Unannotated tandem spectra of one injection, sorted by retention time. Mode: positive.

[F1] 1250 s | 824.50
184.073 26
309.281 24
550.527 37
551.534 17
552.542 16
566.528 14
568.530 37
796.515 15
800.583 23
801.599 18
802.609 21
803.483 20
804.565 34
805.037 20
805.537 19
806.518 15
807.577 14
809.505 16
810.554 49
811.528 100
812.530 70
813.534 45
814.558 37
815.608 19
815.703 17
817.598 14
818.542 17
821.533 21

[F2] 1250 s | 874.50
599.506 77
600.516 20
850.542 21
851.547 24
853.540 21
854.519 17
854.582 15
855.432 18
855.549 100
856.539 56
857.050 17
857.392 16
857.523 21
857.607 18
858.560 27
859.526 39
860.537 36
862.559 19
863.428 15
863.557 18
864.519 23
864.653 16
866.518 32
867.518 31
869.511 33
870.552 41
871.087 19
871.562 42

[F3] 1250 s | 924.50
487.332 51
503.299 71
527.307 55
529.276 49
900.624 66
901.632 66
902.615 64
903.573 58
904.584 70
906.568 60
907.266 51
908.530 58
908.621 47
909.571 72
912.633 51
913.473 49
913.535 72
914.023 47
914.506 49
914.626 100
914.986 74
915.527 51
915.622 88
916.614 57
918.554 55
920.609 47
922.014 53
922.578 49

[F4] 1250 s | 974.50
489.355 62
490.354 32
491.310 39
503.309 64
505.328 100
506.331 38
507.345 39
513.352 40
523.343 33
525.296 50
527.308 51
529.266 38
529.334 43
541.260 30
543.284 42
951.601 60
956.638 29
957.169 31
957.577 31
959.614 38
961.678 50
963.626 32
963.683 36
964.698 50
965.690 59
967.625 35
969.627 44
971.633 33

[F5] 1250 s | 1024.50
489.357 46
491.324 50
505.335 58
529.309 71
541.269 52
543.283 79
547.340 45
549.339 46
557.384 48
571.321 44
575.366 46
1004.645 57
1005.621 45
1006.656 71
1007.657 88
1009.680 86
1010.655 59
1011.478 51
1011.642 47
1012.606 55
1012.692 53
1013.665 45
1015.099 47
1015.641 100
1017.661 59
1019.657 65
1020.650 94
1022.612 47

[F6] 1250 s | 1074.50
531.351 36
543.304 37
573.355 32
596.313 34
611.319 52
635.448 32
1050.657 49
1051.648 100
1052.444 51
1052.650 60
1053.710 64
1055.576 40
1056.294 40
1057.696 40
1058.549 36
1059.664 38
1060.638 45
1060.688 61
1061.684 74
1062.596 36
1064.526 34
1066.683 47
1067.639 87
1068.586 49
1069.590 46
1069.709 32
1071.613 30
1072.791 40

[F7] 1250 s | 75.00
50.015 1
51.025 3
53.002 14
53.039 7
54.002 2
55.053 5
56.048 2
57.070 1
58.065 3
59.050 100
60.045 12
60.081 3
61.027 6
61.039 3
65.036 1
67.053 1
69.044 16
70.066 8
72.044 2
72.081 4

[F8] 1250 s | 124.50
53.038 11
55.055 15
58.066 36
59.049 100
59.072 20
65.039 55
66.043 10
67.053 13
72.081 14
73.065 38
77.039 32
79.054 17
81.069 10
89.059 12
91.054 19
92.050 13
93.056 17
94.062 10
106.067 10
107.065 10
108.081 21
109.010 21
114.090 16
118.085 95
119.088 27
120.081 11
121.029 43
122.097 35

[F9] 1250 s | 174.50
55.053 9
57.069 11
59.049 9
73.064 19
91.053 12
93.063 14
102.090 10
105.070 9
109.067 9
117.064 9
121.026 12
121.103 9
131.081 12
133.100 11
135.044 16
135.106 16
149.022 52
150.027 12
151.114 10
152.144 13
157.087 14
158.153 100
159.066 16
159.162 9
163.037 14
163.127 9
170.094 11
172.109 14

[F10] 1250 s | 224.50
57.068 13
67.053 15
81.069 22
91.052 22
93.068 31
95.084 16
107.082 20
117.068 12
121.098 17
129.068 18
133.100 14
135.079 13
135.117 16
137.092 12
145.098 24
149.022 92
159.065 28
163.144 22
177.125 13
187.147 13
203.144 12
205.156 100
206.159 20
207.167 13
217.106 16
219.172 21
220.177 27
221.184 13

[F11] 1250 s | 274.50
57.068 4
67.052 2
81.069 4
95.083 3
107.080 3
109.099 2
119.086 2
121.028 5
121.102 2
123.114 2
133.099 2
145.101 2
147.115 2
149.022 100
149.132 1
150.026 13
165.129 2
201.046 2
205.088 6
245.228 2
251.202 3
254.251 4
255.179 2
255.241 2
256.302 5
263.239 3
267.191 2
270.278 4

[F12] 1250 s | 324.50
57.071 44
69.070 46
98.984 34
111.118 59
112.895 35
133.091 35
147.081 69
151.099 71
197.927 34
199.170 90
253.217 36
263.238 29
281.249 33
287.223 55
289.226 29
295.233 51
300.353 53
301.139 59
303.223 38
304.300 97
307.248 63
309.223 38
312.358 30
316.283 36
317.119 47
317.247 80
318.264 39
319.281 100

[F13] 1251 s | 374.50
88.073 15
106.085 27
129.052 19
149.022 100
163.074 15
167.033 16
195.123 27
201.146 70
227.189 16
259.181 19
277.216 15
297.258 24
309.268 17
327.252 27
333.280 28
341.097 18
347.294 17
348.284 15
352.320 28
355.142 37
357.276 69
358.286 18
360.364 34
363.310 52
365.296 20
367.246 29
370.331 77
371.334 34

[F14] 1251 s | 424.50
129.017 48
185.079 52
259.153 35
279.231 25
315.255 26
329.159 29
333.275 27
347.291 35
357.275 71
359.293 29
375.288 53
376.292 25
383.293 26
387.318 39
389.322 67
393.300 35
401.302 52
403.341 39
405.332 45
407.339 34
408.292 27
413.308 100
414.313 37
415.284 86
415.352 30
417.302 27
419.311 45
421.341 39

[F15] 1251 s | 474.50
279.230 52
317.248 26
389.341 53
403.357 67
404.358 23
405.343 23
413.332 51
414.332 19
415.348 38
417.337 33
429.338 38
431.347 100
432.353 34
433.356 33
435.343 37
447.346 43
449.360 69
450.363 27
451.361 20
453.232 20
455.351 31
457.367 20
461.323 27
463.346 24
465.357 53
467.371 45
468.374 27
471.314 29

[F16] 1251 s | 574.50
279.233 24
517.388 22
519.398 19
521.419 16
535.401 21
550.360 16
550.633 62
551.340 49
551.630 37
553.333 20
553.415 22
555.362 45
556.365 32
557.371 100
557.455 18
558.371 49
559.398 47
559.472 36
560.436 44
561.378 52
561.484 24
562.336 17
563.371 25
567.288 33
569.307 20
570.455 16
571.343 78
572.341 35

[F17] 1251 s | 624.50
355.068 46
600.479 24
601.384 22
603.414 36
604.412 22
605.425 32
607.361 19
607.444 18
609.298 30
609.466 18
610.182 65
611.184 35
611.317 100
612.181 35
612.322 33
613.184 21
613.325 32
613.430 17
614.459 22
615.342 25
615.442 54
616.433 23
617.390 24
617.449 25
618.413 40
619.381 21
619.479 33
621.408 29

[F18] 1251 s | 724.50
184.074 38
547.336 14
654.429 24
655.429 9
697.512 9
701.362 11
701.559 25
702.411 10
702.540 28
703.402 14
703.551 34
706.491 13
707.439 11
707.519 9
708.481 15
709.460 14
710.397 13
711.483 50
712.488 24
713.503 100
714.525 64
715.356 11
715.516 57
716.517 21
717.457 10
719.499 9
721.506 12
722.545 14

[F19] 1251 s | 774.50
184.076 36
309.280 15
751.545 28
751.591 15
752.533 29
754.514 14
755.501 15
756.531 26
758.229 27
758.568 18
759.223 19
759.486 13
759.553 12
760.495 15
760.571 42
761.016 13
761.209 17
761.593 18
763.561 13
765.502 15
766.519 17
767.497 100
768.498 44
769.501 20
770.516 17
771.492 19
771.589 15
772.581 12

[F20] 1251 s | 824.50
184.073 21
309.278 30
550.515 37
551.513 16
552.535 19
566.513 15
568.534 19
800.549 12
801.455 12
802.587 12
804.529 24
805.028 24
805.552 26
808.529 25
809.452 14
809.533 15
810.550 50
811.522 100
812.543 46
813.536 40
813.639 15
814.535 13
815.642 18
815.705 12
816.576 12
818.558 32
821.544 17
822.568 13

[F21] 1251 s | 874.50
599.499 70
600.497 19
601.515 15
623.506 18
852.539 23
853.551 25
854.561 19
855.537 100
856.552 57
857.551 33
858.520 16
858.593 24
859.536 41
860.625 14
861.394 17
861.553 15
862.584 28
863.508 16
866.516 47
867.506 35
868.539 17
869.516 24
870.463 17
870.569 34
871.069 20
871.540 18
871.604 23
872.581 27

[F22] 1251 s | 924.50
513.293 53
525.276 51
527.309 88
529.274 44
886.557 50
900.566 80
901.547 96
902.612 55
903.485 52
903.564 74
905.506 100
905.640 46
907.539 61
908.599 56
909.539 73
912.039 74
913.537 48
914.515 62
914.593 63
915.615 44
919.097 63
919.569 48
920.461 45
920.625 43
921.507 79
922.022 75
922.553 54
922.648 51

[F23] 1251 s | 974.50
479.306 37
503.309 48
505.330 100
509.281 55
513.306 49
525.298 39
527.305 85
541.276 43
543.284 49
583.296 38
951.625 53
953.577 33
955.283 33
957.546 43
958.552 46
958.631 48
959.481 48
961.609 44
962.609 44
963.639 34
964.729 61
965.556 34
965.643 54
965.725 33
967.644 59
968.635 58
970.572 33
971.642 41

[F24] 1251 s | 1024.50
527.312 69
541.272 61
543.292 83
551.308 56
555.347 55
562.303 51
565.277 62
567.292 67
569.316 63
573.281 54
1001.207 46
1001.606 68
1002.581 100
1003.645 45
1004.687 46
1005.613 57
1006.479 48
1008.540 48
1009.577 58
1009.671 54
1011.657 70
1013.613 47
1015.589 65
1016.650 47
1017.481 43
1017.687 79
1018.670 50
1019.651 77

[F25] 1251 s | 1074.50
543.292 45
563.246 46
567.296 33
571.345 43
573.310 35
576.387 33
579.356 37
593.370 50
595.333 63
605.239 32
609.309 45
611.314 43
633.304 35
1051.777 34
1052.664 41
1052.711 36
1055.747 45
1057.667 66
1058.761 36
1059.608 32
1060.701 100
1062.123 32
1062.290 36
1063.672 57
1064.599 59
1065.623 36
1067.609 34
1068.664 32

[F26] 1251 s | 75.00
50.018 2
51.022 3
53.003 14
53.040 5
54.004 3
55.053 1
56.051 4
57.069 4
58.027 2
58.872 2
59.049 100
60.049 7
61.030 12
65.037 3
67.055 3
68.051 1
69.044 13
70.038 2
70.066 7
72.045 6
72.081 2
73.063 3

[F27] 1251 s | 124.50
55.054 12
58.065 84
59.049 97
59.072 19
65.039 63
66.043 10
70.066 13
72.081 38
73.065 61
77.038 27
79.055 18
80.050 21
89.062 12
91.055 21
92.049 11
93.033 15
93.058 18
100.075 16
106.064 15
107.074 25
108.082 18
109.011 19
117.055 20
118.085 100
120.079 20
121.031 45
121.086 22
122.096 34

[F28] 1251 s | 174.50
55.054 9
59.048 9
65.037 11
73.063 18
77.037 9
81.069 10
89.058 8
93.067 11
102.090 14
103.054 11
105.066 10
115.052 12
117.066 9
121.025 11
130.063 12
133.061 10
135.042 16
135.093 14
149.021 42
150.026 11
152.139 10
158.092 14
158.153 100
159.155 10
162.108 11
163.040 17
170.096 10
171.148 11

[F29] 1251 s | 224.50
57.069 13
79.053 15
91.053 17
93.068 22
95.083 14
107.084 21
117.068 20
121.099 20
129.066 12
133.099 14
135.076 13
135.115 19
145.100 20
149.021 100
159.064 28
163.146 20
173.078 14
177.055 11
177.126 15
187.145 13
203.143 23
205.156 95
206.159 18
209.151 12
214.087 15
217.102 17
219.171 19
220.186 23

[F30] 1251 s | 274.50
55.054 2
57.069 4
67.054 3
69.070 2
79.053 1
81.069 3
95.084 3
109.100 2
121.028 3
133.100 2
135.116 2
147.116 2
149.023 100
150.026 11
151.028 1
151.110 1
161.130 1
201.047 2
205.086 7
245.227 2
249.184 1
251.201 1
254.250 4
255.166 1
256.299 5
263.235 3
270.277 2
271.274 1

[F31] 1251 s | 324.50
57.070 54
69.070 59
81.069 53
95.084 46
98.984 56
109.104 48
111.118 71
133.099 66
147.083 100
151.097 57
197.927 46
199.167 92
255.111 52
279.236 43
281.239 50
285.223 42
301.145 69
302.250 46
304.299 99
307.247 45
310.228 42
311.253 49
312.359 42
313.255 54
314.247 51
317.245 48
319.278 83
321.215 43

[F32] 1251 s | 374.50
57.069 19
106.086 24
129.055 25
133.090 23
147.070 17
149.023 100
163.075 18
167.032 20
175.146 21
201.149 52
277.217 19
315.268 18
327.250 22
333.279 48
335.294 26
339.267 21
341.258 18
347.292 21
352.320 17
355.144 30
357.274 95
358.282 31
359.284 25
360.362 30
363.309 48
367.249 33
370.334 80
371.323 31

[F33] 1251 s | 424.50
129.017 34
157.010 27
185.080 26
185.115 56
259.150 25
277.218 27
315.250 32
329.159 26
333.276 33
357.277 69
359.291 45
375.287 55
377.302 41
387.317 33
389.307 26
393.297 35
401.309 46
403.339 57
405.326 41
407.332 28
411.323 26
413.303 100
414.309 35
415.287 96
415.347 25
417.303 31
419.311 43
421.336 28

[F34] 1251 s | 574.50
279.231 17
535.399 17
537.416 16
550.359 15
550.628 56
551.339 39
551.631 30
553.329 19
553.409 18
555.361 33
556.357 15
557.367 100
558.367 39
559.391 26
559.471 38
560.410 21
560.470 26
561.308 17
561.399 31
561.482 22
562.326 15
563.331 16
563.419 17
567.284 28
569.306 23
570.451 22
571.337 56
572.346 26

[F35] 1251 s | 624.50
309.277 20
355.069 48
356.070 18
601.392 21
603.402 41
604.405 20
605.426 46
607.433 41
609.295 37
609.467 20
610.183 67
611.177 34
611.316 100
612.181 35
612.321 39
613.326 40
613.429 20
614.471 25
615.351 24
615.434 51
616.181 20
616.440 22
617.369 20
617.455 39
618.444 18
619.465 53
620.469 31
621.411 40

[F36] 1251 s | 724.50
184.072 60
547.327 14
654.419 28
701.454 26
701.556 26
702.537 64
703.353 12
703.550 36
704.467 15
704.543 12
705.426 25
705.570 16
706.507 18
707.513 13
711.473 69
712.500 26
713.358 13
713.492 100
714.518 75
715.374 15
715.501 31
716.516 30
717.366 15
717.526 20
719.459 15
720.503 15
721.490 14
722.512 19

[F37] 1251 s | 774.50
184.074 30
591.360 10
750.551 11
751.555 26
752.485 10
752.554 11
755.463 9
757.355 11
757.495 16
758.223 23
758.574 22
759.220 16
759.412 9
760.224 10
760.541 29
761.013 11
761.582 15
763.342 10
764.524 10
766.490 10
767.350 12
767.498 100
768.500 51
769.506 26
770.516 18
771.526 10
772.560 9

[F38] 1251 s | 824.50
184.072 21
309.279 20
550.520 38
551.520 20
552.528 13
566.529 18
568.531 14
801.572 24
802.572 13
803.465 15
803.564 16
804.534 22
805.034 21
805.598 17
806.545 12
807.560 14
809.483 12
810.546 34
811.524 100
812.530 48
813.546 40
814.537 16
814.593 14
815.527 20
815.687 18
816.565 21
818.541 15
821.564 17

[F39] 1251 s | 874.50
309.285 21
599.504 47
600.503 27
847.603 17
850.555 18
851.562 23
852.583 15
853.567 20
854.568 16
855.549 100
856.547 54
857.524 14
857.577 25
858.588 22
859.537 31
860.049 16
860.518 17
860.604 17
861.542 19
863.505 18
863.588 17
865.506 21
866.521 42
867.538 19
869.534 43
870.577 29
871.080 21
872.596 25

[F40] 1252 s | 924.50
513.273 57
525.281 83
527.311 83
541.281 55
543.306 57
900.571 68
901.491 69
901.571 59
902.585 68
903.565 59
905.439 59
905.547 92
906.246 64
906.569 80
907.563 66
909.510 57
910.544 66
913.537 81
914.517 55
914.618 67
915.101 100
915.563 69
915.924 72
919.501 71
921.630 62
922.017 88
922.623 60
924.511 84

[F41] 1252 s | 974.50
489.361 35
503.314 54
505.341 37
506.332 41
525.297 69
527.315 60
529.275 41
541.264 37
543.284 58
567.291 43
951.630 52
953.588 56
954.594 42
955.639 39
956.588 42
957.554 41
958.552 70
961.642 36
962.913 35
963.493 38
963.634 39
964.718 100
965.503 63
965.632 41
965.708 52
967.485 35
969.619 41
970.124 36

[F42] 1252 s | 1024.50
529.291 62
541.270 64
543.285 100
545.304 72
549.292 40
551.312 55
561.298 45
567.291 89
569.323 47
1001.569 43
1002.071 60
1003.020 54
1003.588 46
1005.590 50
1006.599 80
1007.598 41
1009.602 54
1009.680 68
1010.693 41
1011.497 66
1011.659 74
1013.566 54
1013.707 43
1015.641 45
1017.604 45
1017.708 47
1018.609 47
1019.622 45

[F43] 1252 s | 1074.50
545.306 53
565.271 75
568.289 54
591.227 55
611.305 83
631.300 53
1050.656 100
1050.860 74
1051.588 94
1051.691 66
1051.900 68
1052.472 62
1052.626 63
1053.594 60
1055.600 71
1056.690 77
1057.303 57
1057.723 60
1058.627 63
1059.698 75
1060.645 60
1062.658 74
1063.672 89
1064.697 57
1070.792 66
1071.642 75
1072.542 72
1072.644 72

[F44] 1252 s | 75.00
50.013 2
51.023 5
52.025 2
53.002 13
53.039 6
54.038 1
55.053 4
57.033 1
57.057 4
58.030 3
58.061 3
59.048 100
60.047 8
60.081 5
61.027 9
65.039 2
69.043 13
70.065 5
71.067 1
72.080 3
73.060 2

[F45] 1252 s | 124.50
55.054 11
57.067 14
58.065 64
59.048 100
59.070 14
65.038 50
67.053 21
72.080 18
73.063 48
77.038 36
79.054 16
80.049 12
81.069 15
91.053 19
93.032 9
93.057 21
103.052 9
106.065 9
108.077 27
109.011 15
109.078 14
114.091 9
115.058 8
118.086 66
119.086 11
121.026 36
121.087 13
122.097 25

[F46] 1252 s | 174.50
57.069 18
59.048 12
65.038 13
73.063 39
77.036 10
79.053 15
81.070 12
89.058 13
91.053 13
93.061 11
102.089 13
111.085 11
117.066 14
121.028 18
129.069 14
130.064 16
135.043 19
135.099 32
146.097 13
149.020 72
156.080 15
158.099 18
158.151 100
159.157 18
163.037 20
166.077 16
170.100 13
171.144 13

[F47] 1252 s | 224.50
57.069 13
67.054 14
81.070 15
91.053 14
93.069 28
95.084 14
107.083 19
111.118 13
119.087 17
135.079 15
137.094 15
145.103 17
149.023 95
149.098 16
159.067 25
163.148 28
177.054 16
187.147 13
203.140 17
205.159 100
206.162 22
207.165 14
209.157 13
214.091 14
217.110 21
219.175 24
220.181 31
221.184 31

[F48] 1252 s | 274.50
57.070 3
67.052 1
81.069 2
95.084 2
121.027 4
121.099 1
123.115 1
133.099 2
135.116 1
147.118 1
149.022 100
150.026 11
161.130 1
201.046 2
205.084 7
206.088 1
245.225 1
251.200 1
253.223 2
254.246 4
255.246 1
256.299 4
257.306 2
259.210 1
263.236 1
269.241 1
270.277 4

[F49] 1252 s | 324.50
57.070 35
69.070 29
81.070 33
95.085 24
98.985 24
107.085 29
111.116 44
112.895 33
119.088 33
131.084 30
133.094 50
147.081 52
151.095 40
195.135 24
199.170 39
253.220 31
263.233 34
267.215 27
281.249 24
285.243 34
293.198 29
301.134 25
302.150 28
304.303 100
307.233 50
317.117 42
319.282 76
321.213 28

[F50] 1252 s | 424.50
129.017 33
139.002 19
185.082 36
259.151 26
329.160 22
333.274 19
357.277 44
359.295 24
375.289 37
377.310 24
383.293 18
387.314 40
389.319 30
393.302 24
395.300 19
401.293 23
403.233 23
403.340 42
405.336 27
407.327 27
409.313 18
413.305 100
414.307 52
415.281 62
415.344 31
416.285 18
419.316 45
421.346 23

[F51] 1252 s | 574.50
279.231 24
517.385 21
519.402 20
533.386 18
535.397 25
537.411 16
550.624 58
551.338 43
551.630 36
553.328 23
553.416 17
555.355 49
557.369 100
557.454 20
558.368 41
559.393 50
559.464 46
560.394 26
560.469 20
561.391 39
561.481 20
563.341 19
563.418 21
567.285 29
569.307 30
570.454 21
571.339 70
572.343 30

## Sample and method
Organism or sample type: Homo sapiens
Instrument: TripleTOF 5600+
Method: SWATH positive mode
Material: serum
Clinical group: NASH with hepatocellular carcinoma
Data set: Metabolomics and Lipidomics Screening Reveal Reprogrammed Signaling Pathways toward Cancer Development in Non-Alcoholic Steatohepatitis
Repository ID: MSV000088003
